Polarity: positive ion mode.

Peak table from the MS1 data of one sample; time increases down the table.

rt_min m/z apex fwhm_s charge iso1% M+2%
13.89 182.965 2.2e1 6 - - -
13.89 363.312 1.7e1 3 - - -
13.89 447.251 2.2e1 4 - - -
13.90 112.518 3.5e1 21 - - -
13.90 158.963 1.9e1 9 - - -
13.92 186.980 3.1e1 3 - - -
13.93 112.516 3.0e1 4 - - -
13.93 241.883 2.4e1 17 - - -
13.94 142.992 1.6e1 3 - - -
13.95 143.961 5.4e1 8 - - -
13.95 101.072 2.1e1 9 - - -
13.95 110.018 1.7e1 10 - - -
13.97 140.997 4.5e1 8 - - -
13.99 878.624 1.8e1 4 - - -
13.99 141.982 5.3e1 8 - - -
13.99 145.954 2.7e1 10 - - -
14.00 417.242 5.4e1 4 - - -
14.00 243.886 5.2e1 7 - - -
14.00 284.907 2.2e1 9 - - -
14.00 165.990 1.6e1 5 - - -
14.02 223.990 2.9e1 9 - - -
14.02 491.169 2.2e1 7 - - -
14.03 600.414 1.8e1 5 - - -
14.03 113.965 1.4e1 19 - - -
14.04 143.962 6.0e1 10 - - -
14.05 145.959 3.1e1 4 - - -
14.05 186.977 3.7e1 9 - - -
14.05 141.957 1.9e1 4 - - -
14.05 144.986 1.7e1 7 - - -
14.05 526.424 1.6e1 5 - - -
14.06 115.966 3.4e1 15 - - -
14.07 112.519 3.7e1 7 - - -
14.09 244.890 1.3e1 7 - - -
14.10 154.965 1.3e1 3 - - -
14.11 184.987 6.5e1 22 - - -
14.11 417.238 4.8e1 5 - - -
14.11 112.518 3.2e1 8 - - -
14.11 245.226 2.7e1 4 - - -
14.14 158.965 1.6e1 4 - - -
14.14 165.990 1.6e1 8 - - -
14.15 397.375 5.1e1 4 - - -
14.15 335.293 1.8e1 4 - - -
14.16 453.389 2.7e1 5 - - -
14.16 245.221 1.8e1 4 - - -
14.16 377.332 1.5e1 3 - - -
14.16 524.507 1.3e1 2 - - -
14.16 452.386 5.5e1 7 - - -
14.16 101.072 3.2e1 9 - - -
14.17 195.138 1.8e1 5 - - -
14.17 491.174 1.6e1 5 - - -
14.17 137.967 1.6e1 4 - - -
14.18 182.963 3.2e1 14 - - -
14.18 223.170 1.9e1 3 - - -
14.18 123.114 1.8e1 5 - - -
14.18 144.985 1.4e1 6 - - -
14.19 261.223 5.6e1 4 - - -
14.19 281.242 3.4e1 3 - - -
14.19 309.108 2.9e1 5 - - -
14.19 243.208 2.8e1 4 - - -
14.19 339.146 2.5e1 6 - - -
14.20 109.102 2.1e1 5 - - -
14.20 262.225 1.8e1 5 - - -
14.20 100.015 1.5e1 6 - - -
14.22 1047.594 2.6e1 3 - - -
14.24 337.270 4.0e1 5 - - -
14.24 736.437 3.1e1 4 - - -
14.24 867.293 3.1e1 3 - - -
14.24 691.419 2.7e1 5 - - -
14.24 811.535 2.5e1 4 - - -
14.24 383.193 2.0e1 3 - - -
14.25 273.082 4.1e1 6 - - -
14.25 764.382 2.9e1 3 - - -
14.25 714.485 2.2e1 4 - - -
14.26 831.287 3.4e1 5 - - -
14.26 816.403 2.7e1 6 - - -
14.26 707.377 2.4e1 5 - - -
14.26 812.527 1.7e1 4 - - -
14.27 749.412 3.1e1 8 - - -
14.27 386.187 2.9e1 7 - - -
14.27 694.440 4.1e1 4 - - -
14.27 141.984 3.6e1 4 - - -
14.27 807.388 2.4e1 4 - - -
14.28 815.384 4.5e1 8 - - -
14.28 667.385 2.9e1 5 - - -
14.28 101.070 2.8e1 10 - - -
14.28 766.388 1.6e1 5 - - -
14.29 112.520 3.0e1 4 - - -
14.29 869.297 2.4e1 7 - - -
14.29 142.995 1.4e1 5 - - -
14.30 814.389 3.4e1 7 - - -
14.30 649.386 3.0e1 2 - - -
14.31 561.345 2.4e1 4 - - -
14.31 833.285 1.5e1 3 - - -
14.32 767.381 5.2e1 3 - - -
14.32 269.178 2.7e1 4 - - -
14.32 397.376 2.1e1 5 - - -
14.32 422.367 1.6e1 7 - - -
14.32 613.220 1.6e1 6 - - -
14.32 433.242 5.9e1 7 1 33 -
14.32 254.091 2.1e1 2 - - -
14.32 279.235 1.6e1 3 - - -
14.33 672.420 5.8e1 5 1 55 -
14.33 649.408 2.6e1 3 - - -
14.33 597.398 2.5e1 4 - - -
14.33 487.353 2.1e1 3 - - -
14.33 491.170 1.5e1 4 - - -
14.33 662.414 1.4e1 4 - - -
14.34 573.385 5.4e1 5 - - -
14.34 245.229 3.5e1 4 - - -
14.34 317.202 2.8e1 3 - - -
14.34 223.992 2.2e1 5 - - -
14.34 167.110 2.0e1 4 - - -
14.34 356.289 1.4e1 5 - - -
14.35 581.393 3.5e1 5 - - -
14.35 112.517 3.5e1 21 - - -
14.35 101.505 1.4e1 9 - - -
14.36 143.964 6.3e1 5 - - -
14.36 144.982 1.8e1 2 - - -
14.37 620.594 1.3e1 8 - - -
14.38 143.960 6.1e1 11 - - -
14.38 399.311 1.8e1 5 - - -
14.38 145.957 2.6e1 12 - - -
14.40 141.982 4.2e1 9 - - -
14.40 182.965 3.4e1 5 - - -
14.41 243.885 4.8e1 18 - - -
14.41 140.997 4.5e1 10 - - -
14.41 526.430 1.3e1 7 - - -
14.42 290.609 3.8e1 6 - - -
14.42 422.375 2.6e1 10 - - -
14.42 399.303 1.8e1 4 - - -
14.42 571.475 1.5e1 4 - - -
14.43 466.423 2.7e1 5 - - -
14.43 467.269 3.1e1 3 - - -
14.43 417.239 2.2e1 4 - - -
14.44 115.965 2.8e1 13 - - -
14.44 639.125 2.5e1 6 - - -
14.44 380.330 1.6e1 4 - - -
14.44 622.627 1.6e1 7 - - -
14.45 540.182 4.8e1 6 - - -
14.45 641.115 2.2e1 5 - - -
14.45 142.984 1.3e1 3 - - -
14.46 143.962 4.9e1 4 - - -
14.46 165.985 1.7e1 5 - - -
14.46 502.218 1.6e1 3 - - -
14.46 566.585 1.4e1 4 - - -
14.47 312.260 3.8e1 6 - - -
14.47 115.967 2.8e1 12 - - -
14.47 987.503 1.9e1 2 - - -
14.48 578.187 2.2e1 3 - - -
14.49 449.262 3.5e1 5 - - -
14.49 284.914 2.4e1 13 - - -
14.49 270.595 3.8e1 4 - - -
14.49 685.119 2.2e1 9 - - -
14.49 492.459 1.6e1 5 - - -
14.49 286.910 1.3e1 4 - - -
14.50 100.013 2.6e1 6 - - -
14.50 528.320 2.0e1 3 - - -
14.50 245.882 1.5e1 3 - - -
14.50 156.988 1.3e1 6 - - -
14.51 506.253 4.4e1 7 - - -
14.51 1023.456 2.3e1 4 - - -
14.52 143.959 4.6e1 3 - - -
14.53 271.592 1.8e1 3 - - -
14.53 272.088 1.6e1 3 - - -
14.53 543.177 1.6e1 6 - - -
14.54 352.319 6.9e1 3 - - -
14.54 367.191 4.9e1 3 - - -
14.54 520.483 1.5e1 5 - - -
14.54 580.207 1.4e1 4 - - -
14.55 1022.466 1.8e1 4 - - -
14.55 110.019 1.7e1 10 - - -
14.56 433.227 2.9e1 4 - - -
14.56 580.581 1.6e1 11 - - -
14.56 512.722 1.5e1 3 - - -
14.57 143.963 5.0e1 5 - - -
14.58 639.109 5.0e1 10 - - -
14.60 145.960 2.6e1 2 - - -
14.60 223.986 1.9e1 4 - - -
14.60 511.728 1.8e1 3 - - -
14.61 290.608 4.5e1 8 - - -
14.61 140.997 4.1e1 8 - - -
14.61 338.344 1.5e1 5 - - -
14.62 271.095 6.7e1 15 - - -
14.62 506.250 5.0e1 5 - - -
14.62 511.225 3.7e1 6 - - -
14.62 1022.447 2.5e1 8 - - -
14.62 628.507 1.9e1 3 - - -
14.62 291.115 1.5e1 5 - - -
14.62 604.580 1.4e1 10 - - -
14.63 270.599 4.4e1 14 - - -
14.63 639.120 4.2e1 9 - - -
14.63 987.511 3.4e1 6 - - -
14.63 142.993 2.1e1 8 - - -
14.63 165.990 1.9e1 8 - - -
14.64 141.985 4.6e1 11 - - -
14.64 502.221 2.5e1 3 - - -
14.64 514.318 1.9e1 9 - - -
14.65 433.233 2.9e1 6 - - -
14.65 223.992 2.1e1 8 - - -
14.65 584.480 2.1e1 5 - - -
